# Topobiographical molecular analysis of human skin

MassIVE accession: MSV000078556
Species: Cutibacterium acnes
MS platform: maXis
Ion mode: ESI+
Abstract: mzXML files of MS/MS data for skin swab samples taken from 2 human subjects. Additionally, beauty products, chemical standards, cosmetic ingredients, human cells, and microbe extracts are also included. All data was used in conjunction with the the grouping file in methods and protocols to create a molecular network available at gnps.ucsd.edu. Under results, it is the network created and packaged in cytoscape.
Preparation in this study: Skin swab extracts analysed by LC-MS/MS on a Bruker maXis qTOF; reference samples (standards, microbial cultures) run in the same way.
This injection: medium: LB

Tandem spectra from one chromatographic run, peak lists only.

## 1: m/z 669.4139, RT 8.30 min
669.4102=100,
497.2675=12,
399.1929=6,
498.2679=5,
667.4495=5,
483.3856=5,
282.8394=4,
227.1339=4,
430.0765=4,
644.4130=4

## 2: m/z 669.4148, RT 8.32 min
669.4149=100,
427.1873=16,
408.3207=13,
666.3627=12,
667.4207=12,
667.3642=11,
491.2667=11,
282.0205=11,
324.2844=10,
401.7840=9

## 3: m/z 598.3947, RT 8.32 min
598.3915=100,
327.2568=15,
315.2544=13,
407.2403=13,
333.1877=12,
596.3762=11,
393.1952=10,
489.3862=10,
555.3577=10,
297.1277=10

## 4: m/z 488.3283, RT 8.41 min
488.3282=100,
485.2809=14,
374.8583=13,
433.3204=13,
186.1237=12,
97.0249=12,
351.1921=12,
337.2005=11,
164.9163=11,
453.4043=11

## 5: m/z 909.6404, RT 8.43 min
909.6431=100,
793.2169=13,
516.6613=13,
655.4921=13,
342.2963=12,
476.3015=12,
280.8326=12,
424.6655=11,
689.3482=11,
907.5984=11

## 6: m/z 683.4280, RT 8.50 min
683.4296=100,
507.3998=11,
441.2100=11,
495.2688=11,
299.2591=10,
453.2857=9,
442.2007=8,
512.4745=8,
327.0769=8,
383.1093=7

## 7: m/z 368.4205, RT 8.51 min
368.4247=100,
350.7003=11,
358.3246=11,
337.3320=10,
355.0700=10,
244.8458=9,
324.3346=9,
355.7690=9,
174.8991=9,
280.2663=8

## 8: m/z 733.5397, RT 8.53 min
733.5389=100,
239.1990=12,
106.0536=11,
299.2625=11,
538.4587=10,
352.2551=9,
382.2650=9,
513.4430=9,
235.0399=8,
360.3077=8

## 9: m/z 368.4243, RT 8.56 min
368.4204=100,
295.2314=13,
358.8255=13,
298.2739=11,
121.9498=11,
296.2883=10,
293.2662=9,
309.1362=9,
184.8884=9,
241.1748=8

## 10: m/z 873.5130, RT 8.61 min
873.5138=100,
711.4592=12,
712.4740=4,
631.3002=4,
469.2410=3,
300.2626=3,
632.3375=3,
381.2180=3,
409.2643=3,
425.2477=3

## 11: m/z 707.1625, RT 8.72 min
707.1663=100,
705.4854=10,
431.0848=5,
513.7540=5,
371.0979=5,
372.0974=5,
453.3916=5,
249.9858=5,
446.1073=5,
266.9888=5

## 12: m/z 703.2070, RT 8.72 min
223.0612=100,
341.0085=98,
371.0959=79,
355.0767=77,
445.1170=70,
225.0412=69,
297.0803=66,
266.9986=57,
281.0570=57,
416.0411=57
